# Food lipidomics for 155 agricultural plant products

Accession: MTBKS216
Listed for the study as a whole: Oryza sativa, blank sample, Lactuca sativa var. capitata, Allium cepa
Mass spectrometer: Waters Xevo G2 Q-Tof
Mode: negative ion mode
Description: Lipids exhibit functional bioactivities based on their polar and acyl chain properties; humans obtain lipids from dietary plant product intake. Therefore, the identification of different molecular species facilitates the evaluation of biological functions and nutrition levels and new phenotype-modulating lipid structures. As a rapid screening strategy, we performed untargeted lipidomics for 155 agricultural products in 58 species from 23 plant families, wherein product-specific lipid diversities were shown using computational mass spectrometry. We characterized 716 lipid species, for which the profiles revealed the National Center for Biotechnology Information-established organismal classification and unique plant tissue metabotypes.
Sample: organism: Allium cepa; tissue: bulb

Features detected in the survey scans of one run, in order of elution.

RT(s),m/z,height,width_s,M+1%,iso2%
473,112.996,2.0e2,3,-,-
473,694.465,1.8e2,3,-,-
473,322.715,4.0e2,2,-,-
473,696.458,2.2e2,1,-,-
473,127.052,2.2e2,2,-,-
473,748.616,3.2e2,2,-,-
473,146.881,2.5e2,2,-,-
473,870.615,2.5e2,3,-,-
474,1216.870,4.1e2,2,64,-
474,672.484,2.8e2,3,-,-
474,101.933,2.6e2,3,-,-
474,697.475,2.8e2,5,-,-
475,199.805,4.0e2,3,-,-
475,844.600,2.2e2,2,-,-
475,432.617,3.1e2,1,-,-
475,691.429,4.4e2,7,-,-
475,693.449,4.2e2,2,-,-
475,870.609,3.7e2,3,-,-
476,672.469,3.2e2,4,-,-
476,182.837,2.3e2,2,-,-
476,1216.852,3.0e2,2,-,-
476,1238.834,4.6e2,3,-,-
476,1187.892,2.0e2,3,-,-
477,136.055,1.8e2,2,-,-
477,142.879,3.5e2,4,-,-
477,870.632,2.8e2,2,31,-
478,1106.914,2.2e2,2,-,-
478,195.810,6.1e2,7,-,-
478,1121.926,5.6e2,1,-,-
478,961.754,4.6e2,2,-,-
478,694.450,3.1e2,2,-,-
478,201.956,1.9e2,2,-,-
478,972.788,4.2e2,5,54,-
479,962.748,2.1e2,2,-,-
479,1092.894,1.9e2,3,-,-
479,219.843,4.2e2,3,-,-
479,430.631,2.6e2,3,-,-
479,219.954,1.8e2,2,-,-
479,136.051,3.6e2,2,-,-
479,187.940,2.2e2,2,-,-
480,691.443,3.3e2,3,-,-
480,962.763,2.2e2,3,-,-
480,187.944,2.0e2,4,-,-
480,182.836,1.8e2,2,-,-
480,144.880,4.2e2,9,-,-
480,670.444,3.5e2,3,-,-
480,137.034,2.0e2,2,-,-
481,324.713,2.6e2,4,-,-
481,124.054,2.3e2,3,-,-
481,159.977,2.8e2,4,-,-
481,697.466,2.3e2,2,-,-
481,137.009,2.2e2,4,-,-
481,695.463,5.2e2,10,-,-
481,692.435,2.7e2,2,-,-
481,174.954,2.2e2,2,-,-
482,769.405,2.9e2,2,-,-
482,123.055,2.4e2,1,-,-
482,121.039,1.9e2,3,-,-
482,101.935,1.9e2,2,-,-
482,320.716,2.9e2,7,-,-
482,199.803,2.8e2,2,-,-
483,691.439,4.6e2,2,-,-
483,144.879,4.4e2,3,-,-
483,257.817,3.1e2,2,-,-
483,767.419,2.3e2,4,-,-
483,162.842,2.1e2,2,-,-
483,107.023,1.7e2,4,-,-
483,428.637,4.0e2,2,-,-
483,148.049,3.1e2,4,-,-
483,112.997,1.7e2,1,-,-
483,670.453,5.1e2,8,-,-
484,693.444,4.8e2,3,-,-
484,221.844,4.7e2,4,-,-
484,142.883,2.2e2,5,-,-
484,133.038,2.2e2,2,-,-
484,696.472,1.9e2,2,-,-
484,197.803,5.8e2,5,-,-
484,101.935,2.6e2,2,-,-
484,110.030,1.7e2,3,-,-
484,195.813,3.2e2,3,-,-
484,146.876,2.0e2,2,-,-
485,694.456,2.6e2,3,-,-
485,1119.895,2.4e2,3,-,-
485,106.040,2.4e2,4,-,-
486,124.052,2.1e2,1,-,-
486,870.613,3.2e2,2,-,-
486,157.931,2.6e2,1,-,-
486,137.035,2.5e2,3,-,-
486,159.973,2.2e2,9,-,-
487,194.922,3.6e2,2,-,-
487,286.753,1.9e2,1,-,-
487,696.461,1.9e2,4,-,-
487,123.056,2.6e2,2,-,-
487,257.817,2.4e2,2,-,-
488,870.628,2.2e2,1,-,-
488,320.709,5.2e2,3,-,-
488,101.933,5.0e2,2,-,-
488,134.895,2.0e2,5,-,-
489,692.434,2.0e2,3,-,-
489,322.714,3.9e2,7,-,-
